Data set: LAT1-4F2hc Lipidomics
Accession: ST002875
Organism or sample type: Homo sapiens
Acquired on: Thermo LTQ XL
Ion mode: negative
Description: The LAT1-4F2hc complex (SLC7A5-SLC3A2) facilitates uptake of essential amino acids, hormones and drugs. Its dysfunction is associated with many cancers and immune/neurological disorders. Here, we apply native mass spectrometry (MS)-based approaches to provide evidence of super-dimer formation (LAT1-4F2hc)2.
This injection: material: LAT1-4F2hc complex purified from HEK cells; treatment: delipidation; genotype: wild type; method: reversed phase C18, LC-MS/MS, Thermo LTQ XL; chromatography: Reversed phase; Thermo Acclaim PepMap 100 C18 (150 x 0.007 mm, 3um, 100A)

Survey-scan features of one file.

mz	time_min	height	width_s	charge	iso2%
725.298	12.52	1.0e5	30	-	-
833.386	12.52	9.7e4	115	-	-
1110.524	12.52	9.7e4	67	-	-
699.372	12.52	9.2e4	59	-	-
1161.694	12.52	9.0e4	75	-	-
683.379	12.52	7.8e4	66	-	-
604.293	12.52	7.0e4	75	-	-
671.343	12.52	6.4e4	59	-	-
1267.126	12.52	4.8e4	60	-	-
597.033	12.52	3.7e4	53	-	-
681.325	12.65	1.2e6	77	1	6
973.622	12.65	2.2e5	55	1	-
627.316	12.65	2.0e5	80	-	-
606.312	12.65	1.6e5	82	-	-
743.294	12.65	9.8e4	29	-	-
1101.634	12.65	7.1e4	66	-	-
565.282	12.65	6.5e4	29	-	-
1312.149	12.65	5.7e4	52	3	-
521.329	12.65	5.7e4	163	-	-
405.282	12.78	5.4e5	45	1	-
601.296	12.78	2.5e5	37	1	-
555.300	12.89	1.8e7	29	1	-
1077.635	12.89	8.1e6	29	1	-
509.293	12.89	7.9e6	21	-	-
545.269	12.89	3.2e5	21	-	-
680.981	12.89	2.6e5	21	-	-
632.332	12.89	4.8e4	52	-	-
549.288	13.00	2.7e5	43	1	-
1117.630	13.00	1.8e5	60	1	-
1013.581	13.00	1.3e5	37	-	-
683.334	13.00	7.2e4	51	-	-
617.774	13.00	3.0e4	248	-	-
605.310	13.13	6.3e5	90	-	-
671.379	13.13	1.8e5	66	1	-
597.309	13.13	1.5e5	59	1	-
623.620	13.13	8.5e4	82	-	-
624.649	13.13	5.4e4	66	-	-
602.337	13.13	4.9e4	59	-	-
1136.628	13.13	4.3e4	78	-	-
603.283	13.13	3.3e4	91	-	-
561.288	13.25	1.6e5	68	-	-
461.235	13.25	1.2e5	30	-	-
563.267	13.25	4.2e4	66	-	-
613.268	13.25	3.7e4	37	-	-
661.351	13.25	3.6e4	30	-	-
451.288	13.37	1.7e7	30	1	2
441.260	13.37	2.0e6	30	-	-
1166.582	13.37	5.7e5	44	-	-
443.257	13.37	5.6e5	30	-	-
519.274	13.37	4.2e5	30	-	-
468.277	13.37	4.2e5	30	-	-
881.375	13.37	2.2e5	30	-	-
451.922	13.37	1.3e5	30	-	-
450.657	13.37	1.3e5	30	-	-
883.104	13.37	8.9e4	37	-	-
491.282	13.37	5.5e4	70	-	-
580.301	13.37	5.4e4	53	-	-
533.257	13.37	2.9e4	46	-	-
563.304	13.50	2.1e6	30	1	-
609.310	13.50	9.5e5	30	1	-
957.591	13.50	1.7e5	45	-	-
533.293	13.50	1.5e5	37	-	-
473.272	13.50	1.1e5	30	-	-
1893.808	13.50	1.1e5	37	-	-
756.050	13.50	9.6e4	37	-	-
641.368	13.50	8.6e4	53	-	-
1895.966	13.50	7.6e4	30	-	-
568.318	13.50	7.0e4	102	-	-
599.282	13.50	6.0e4	37	-	-
1899.254	13.50	5.8e4	37	-	-
515.282	13.50	5.3e4	68	-	-
531.277	13.50	4.4e4	83	-	-
485.272	13.50	3.1e4	45	-	-
403.267	13.63	1.0e5	63	-	-
971.606	13.63	5.8e4	38	-	-
595.294	13.63	5.4e4	46	-	-
613.276	13.63	5.0e4	62	-	-
613.402	13.63	4.8e4	70	-	-
1015.596	13.63	4.5e4	38	-	-
669.364	13.63	4.0e4	61	-	-
569.234	13.63	2.3e4	70	-	-
606.351	13.63	2.0e4	81	-	-
833.488	13.75	4.1e6	23	-	-
479.283	13.75	3.9e6	31	1	-
562.320	13.75	2.6e5	31	-	-
579.297	13.75	2.2e5	68	-	-
1467.787	13.75	2.0e5	24	-	-
403.231	13.75	1.7e5	31	-	-
971.570	13.75	1.4e5	31	-	-
547.272	13.75	1.1e5	75	-	-
607.294	13.75	5.9e4	39	-	-
593.320	13.75	3.6e4	90	-	-
611.350	13.75	2.7e4	78	-	-
599.407	13.75	2.2e4	62	-	-
608.838	13.75	1.9e4	63	-	-
417.247	13.89	2.5e6	32	1	-
985.587	13.89	1.9e6	32	1	-
999.565	13.89	6.5e5	24	-	-
419.262	13.89	2.0e5	48	1	-
969.555	13.89	1.6e5	32	-	-
507.277	13.89	1.5e5	24	-	-
465.267	13.89	1.1e5	48	-	-
639.353	13.89	4.6e4	40	-	-
517.261	13.89	4.4e4	62	-	-
505.262	13.89	3.3e4	86	-	-
615.873	13.89	2.4e4	70	-	-
625.698	13.89	2.2e4	65	-	-
449.272	14.02	9.7e5	70	1	-
431.225	14.02	7.8e5	24	-	-
429.246	14.02	1.7e5	41	-	-
462.267	14.02	1.6e5	33	-	-
445.241	14.02	1.2e5	33	-	-
560.304	14.02	5.1e4	48	-	-
416.262	14.02	4.6e4	54	-	-
447.257	14.16	7.6e5	41	1	-
879.508	14.16	5.4e5	25	-	-
444.257	14.16	1.3e5	33	-	-
401.251	14.16	1.2e5	49	-	-
577.283	14.16	9.4e4	25	-	-
463.251	14.16	8.4e4	50	-	-
433.241	14.16	6.0e4	64	-	-
435.256	14.16	5.6e4	48	-	-
505.298	14.16	5.2e4	33	-	-
664.049	14.16	3.0e4	132	-	-
477.268	14.30	1.3e6	34	1	-
1133.661	14.30	6.2e5	34	1	-
475.252	14.30	5.1e5	26	-	-
955.576	14.30	2.3e5	25	-	-
431.262	14.30	1.9e5	25	-	-
453.223	14.44	3.6e4	42	-	-
623.652	14.59	3.4e4	645	-	-
507.313	14.59	2.5e4	66	-	-
728.319	14.97	7.6e4	158	-	-
627.768	14.97	2.3e4	96	-	-
613.316	15.10	5.1e4	124	-	-
795.541	15.25	2.9e5	34	-	-
617.894	15.25	2.0e4	175	-	-
881.377	15.68	3.5e4	83	-	-
583.749	15.68	2.4e4	126	-	-
580.059	15.68	2.1e4	75	-	-
620.455	15.78	2.2e4	215	-	-
603.285	15.84	2.4e4	117	-	-
823.574	16.11	2.3e6	33	1	-
403.304	16.11	3.2e5	33	-	-
585.525	16.11	1.6e5	24	-	-
613.321	16.38	5.4e4	82	-	-
591.582	16.38	2.7e4	229	-	-
613.376	16.51	2.0e4	33	-	-
557.305	16.51	1.9e4	83	-	-
600.830	16.65	2.2e4	255	-	-
603.313	17.07	2.0e6	35	1	31
851.605	17.07	1.6e6	26	1	-
545.270	17.07	4.1e4	69	-	-
613.556	17.22	9.2e4	32	-	-
627.768	17.22	2.0e4	58	-	-
451.289	17.61	1.4e6	37	1	-
583.748	17.61	2.5e4	56	-	-
445.549	17.61	1.9e4	23	-	-
567.314	17.70	5.0e4	12	-	-
567.318	17.76	6.3e4	18	-	-
593.321	17.76	2.4e4	49	-	-
610.494	17.78	1.9e4	35	-	-
609.439	17.89	2.1e4	190	-	-
566.439	18.02	9.7e5	22	1	-
568.317	18.16	2.6e4	63	-	-
776.539	18.25	3.8e5	20	-	-
452.291	18.34	2.6e5	37	-	-
802.554	18.34	2.2e5	23	-	-
627.768	18.92	1.9e4	140	-	-
830.586	19.21	5.2e5	26	-	-
861.544	19.36	1.6e5	26	-	-
620.310	19.50	4.4e4	67	-	-
606.489	19.50	4.1e4	60	-	-
568.317	19.65	2.1e4	201	-	-
923.642	19.91	7.9e4	51	-	-
1137.681	20.05	2.5e4	68	-	-
612.332	20.05	1.9e4	59	-	-
595.804	20.19	3.3e4	59	-	-
610.825	20.63	2.8e4	511	-	-
736.641	20.92	1.4e5	29	1	-
617.894	20.92	2.2e4	164	-	-
635.448	21.17	6.7e4	48	-	-
728.554	21.19	1.3e5	13	1	-
405.283	21.19	2.7e4	132	-	-
596.047	21.21	2.3e4	19	-	-
412.964	21.21	2.3e4	203	-	-
592.368	21.23	6.8e4	48	-	-
627.768	21.23	2.6e4	38	-	-
569.341	21.23	2.1e4	59	-	-
636.505	21.23	1.9e4	34	-	-
604.618	21.25	2.1e4	14	-	-
657.364	21.25	1.9e4	16	-	-
457.140	21.39	3.5e4	99	-	-
438.003	21.39	2.2e4	143	-	-
453.522	21.39	1.9e4	89	-	-
451.289	21.44	1.2e6	192	1	3
609.554	21.58	1.2e5	23	-	-
449.272	21.72	3.0e4	192	-	-
606.487	21.88	2.0e4	47	-	-
1077.634	21.98	2.8e4	103	-	-
545.269	22.11	5.2e4	22	-	-
547.266	22.11	2.4e4	10	-	-
657.366	22.11	2.4e4	41	-	-
606.489	22.30	2.8e4	31	-	-
459.721	22.30	2.3e4	104	-	-
620.310	22.53	2.9e4	31	-	-
593.317	22.60	2.5e4	41	-	-
596.069	22.84	1.9e4	41	-	-
509.275	22.88	2.2e4	15	-	-
636.504	22.90	2.2e4	19	-	-
604.616	22.97	2.3e4	82	-	-
637.583	23.11	1.6e5	20	-	-
751.560	23.11	1.2e5	20	1	-
705.570	23.11	1.0e5	20	-	-
606.312	23.39	4.3e4	31	-	-
459.721	23.44	2.3e4	21	-	-
451.289	23.45	1.2e6	35	1	-
445.549	23.45	3.2e4	43	-	-
601.345	23.47	2.3e4	184	-	-
453.521	23.47	2.0e4	42	-	-
595.846	23.59	3.9e4	18	-	-
557.304	23.69	2.8e4	87	-	-
423.418	23.69	2.2e4	12	-	-
657.365	23.71	1.9e4	33	-	-
595.834	23.73	3.2e4	5	-	-
596.046	23.75	1.9e4	6	-	-
604.617	23.79	2.2e4	19	-	-
443.086	24.02	2.3e4	127	-	-
1077.634	24.04	1.9e4	20	-	-
593.316	24.06	2.1e4	106	-	-
453.294	24.08	2.8e4	46	-	-
636.505	24.08	2.2e4	44	-	-
567.316	24.13	4.8e4	33	1	-
569.341	24.13	2.1e4	98	-	-
613.328	24.28	5.9e4	117	-	-
681.326	24.35	2.2e5	912	-	-
622.256	24.35	1.9e4	18	-	-
833.387	24.37	2.0e4	24	-	-
595.783	24.41	3.1e4	31	-	-
438.002	24.43	2.3e4	107	-	-
595.993	24.43	2.1e4	31	-	-
545.270	24.51	5.5e4	30	-	-
453.294	24.51	2.5e4	84	-	-
604.616	24.54	2.3e4	25	-	-
572.288	24.58	3.3e4	33	-	-
557.304	24.58	2.6e4	263	-	-
591.580	25.30	2.0e4	38	-	-
595.828	25.32	3.6e4	33	-	-
595.618	25.32	2.0e4	23	-	-
459.720	25.44	2.5e4	115	-	-
449.072	25.45	2.0e4	16	-	-
613.353	25.53	2.8e5	12	-	-
601.345	25.58	2.0e4	44	-	-
595.858	25.86	3.5e4	38	-	-
595.645	26.02	1.9e4	29	-	-
593.316	26.06	2.3e4	108	-	-
465.189	26.10	2.5e4	7	-	-
596.065	26.12	2.2e4	30	-	-
451.288	26.14	1.1e6	25	1	-
567.315	26.25	4.4e4	31	-	-
606.488	26.67	2.2e4	33	-	-
457.139	26.73	3.2e4	96	-	-
572.288	26.73	2.0e4	93	-	-
595.917	26.94	3.2e4	16	-	-
1136.678	26.94	2.7e4	35	-	-
596.127	26.96	2.1e4	16	-	-
567.317	27.04	2.6e4	16	-	-
452.291	27.14	2.0e5	85	-	-
606.487	27.25	2.5e4	16	-	-
479.282	27.25	2.3e4	119	-	-
620.309	27.25	2.3e4	14	-	-
601.344	27.25	2.0e4	87	-	-
451.288	27.27	1.1e6	85	-	-
596.117	27.32	2.2e4	17	-	-
567.312	27.36	3.2e4	103	-	-
611.324	27.36	2.3e4	182	-	-
622.254	27.38	2.1e4	36	-	-
453.293	27.40	2.6e4	94	-	-
631.332	27.47	2.2e4	36	-	-
624.287	27.58	2.0e4	24	-	-
595.889	27.82	3.4e4	46	-	-
596.099	27.84	2.2e4	28	-	-
636.505	27.86	2.1e4	10	-	-
567.318	27.91	2.3e4	30	-	-
610.824	27.91	2.1e4	175	-	-
449.071	28.34	2.0e4	45	-	-
451.288	28.43	1.0e6	43	1	2
457.139	28.43	3.7e4	47	-	-
445.548	28.43	3.5e4	30	-	-
453.521	28.43	2.1e4	33	-	-
459.720	28.43	2.1e4	47	-	-
595.903	28.57	3.5e4	7	-	-
465.189	28.57	2.4e4	18	-	-
611.324	28.59	2.2e4	9	-	-
567.312	28.63	2.7e4	8	-	-
1136.676	28.65	2.3e4	17	-	-
443.086	28.70	2.6e4	47	-	-
601.344	28.70	2.0e4	19	-	-
613.322	28.70	1.9e4	17	-	-
775.390	28.82	2.1e4	28	-	-
567.312	28.87	3.8e4	13	-	-
595.938	28.97	3.3e4	8	-	-
631.333	28.98	2.5e4	14	-	-
606.311	28.98	1.9e4	33	-	-
465.188	29.02	2.8e4	14	-	-
438.002	29.04	2.7e4	23	-	-
449.071	29.04	1.9e4	28	-	-
593.315	29.08	2.1e4	165	-	-
451.288	29.10	1.2e6	35	1	3
449.272	29.10	2.5e4	46	-	-
457.139	29.12	3.5e4	29	-	-
479.282	29.12	2.8e4	101	-	-
459.720	29.12	2.5e4	28	-	-
443.086	29.12	2.4e4	27	-	-
453.522	29.12	1.9e4	34	-	-
405.283	29.27	2.0e4	98	-	-
728.319	29.29	2.0e4	36	-	-
595.990	29.35	3.8e4	17	-	-
596.202	29.48	2.0e4	17	-	-
623.284	30.00	6.3e4	240	-	-
1136.679	30.09	2.5e4	59	-	-
728.317	30.19	2.4e4	51	-	-
611.324	30.19	2.3e4	53	-	-
606.488	30.31	2.1e4	17	-	-
567.314	30.33	3.6e4	104	-	-
775.390	30.34	2.1e4	83	-	-
595.807	30.55	1.9e4	31	-	-
728.319	30.64	2.6e4	83	-	-
596.019	30.81	3.6e4	40	-	-
557.303	30.83	2.1e4	178	-	-
833.386	30.83	1.9e4	20	-	-
457.139	30.92	2.5e4	46	-	-
451.288	30.94	8.7e5	27	1	-
445.548	30.94	2.7e4	83	-	-
572.287	30.94	2.2e4	17	-	-
449.272	30.94	2.0e4	41	-	-
479.282	30.94	1.9e4	14	-	-
596.024	30.99	3.2e4	12	-	-
1136.676	31.23	2.3e4	27	-	-
449.272	31.72	2.1e4	28	-	-
453.293	31.72	1.9e4	25	-	-
631.332	31.82	2.0e4	46	-	-
624.287	31.84	2.0e4	48	-	-
457.139	32.09	2.7e4	64	-	-
1136.678	32.09	2.3e4	25	-	-
833.388	32.09	2.1e4	6	-	-
453.294	32.09	1.9e4	15	-	-
567.313	32.11	3.3e4	32	-	-
596.084	32.23	3.9e4	30	-	-
596.104	32.42	3.6e4	22	-	-
557.304	32.59	2.7e4	60	-	-
567.314	32.64	3.5e4	72	-	-
449.272	32.64	2.0e4	20	-	-
509.273	32.79	2.0e4	34	-	-
572.288	32.81	2.0e4	11	-	-
596.127	32.88	3.6e4	23	-	-
775.390	33.03	1.9e4	32	-	-
620.310	33.18	1.9e4	26	-	-
445.548	33.51	2.3e4	70	-	-
457.139	33.51	2.2e4	63	-	-
595.942	33.58	1.9e4	14	-	-
596.363	33.68	2.1e4	16	-	-
567.315	33.70	3.2e4	48	-	-
1399.952	33.83	5.7e4	19	1	41
451.288	34.01	6.6e5	22	1	-
596.182	34.01	3.4e4	28	-	-
616.347	34.03	2.8e4	133	-	-
596.399	34.13	2.2e4	22	-	-
775.392	34.22	2.0e4	73	-	-
596.187	34.28	3.7e4	22	-	-
451.288	34.44	8.5e5	10	1	-
445.549	34.44	2.8e4	15	-	-
1078.639	34.46	2.3e4	67	-	-
606.488	34.53	2.4e4	48	-	-
604.616	34.59	1.9e4	39	-	-
727.315	35.23	2.0e4	21	-	-
596.280	35.23	3.7e4	8	-	-
743.297	35.51	1.9e4	54	-	-
567.318	35.74	2.2e4	32	-	-
606.311	35.77	2.2e4	84	-	-
596.339	35.98	4.0e4	53	-	-
834.390	36.03	3.1e4	144	-	-
601.345	36.10	2.0e4	11	-	-
451.288	36.12	5.8e5	11	1	-
509.273	36.12	2.2e4	6	-	-
545.269	36.20	7.0e4	396	-	-
596.550	36.20	2.3e4	50	-	-
547.266	36.25	2.1e4	70	-	-
567.313	36.70	3.7e4	74	-	-
569.340	36.86	1.9e4	20	-	-
593.317	37.05	1.9e4	29	-	-
546.273	37.09	2.5e4	58	-	-
610.823	37.27	2.1e4	24	-	-
743.296	37.46	2.2e4	42	-	-
596.190	37.58	2.0e4	12	-	-
775.391	37.63	2.8e4	209	-	-
606.488	37.63	1.9e4	14	-	-
451.288	37.67	4.5e5	15	-	-
567.316	37.67	4.4e4	23	1	-
1137.683	37.67	1.9e4	11	-	-
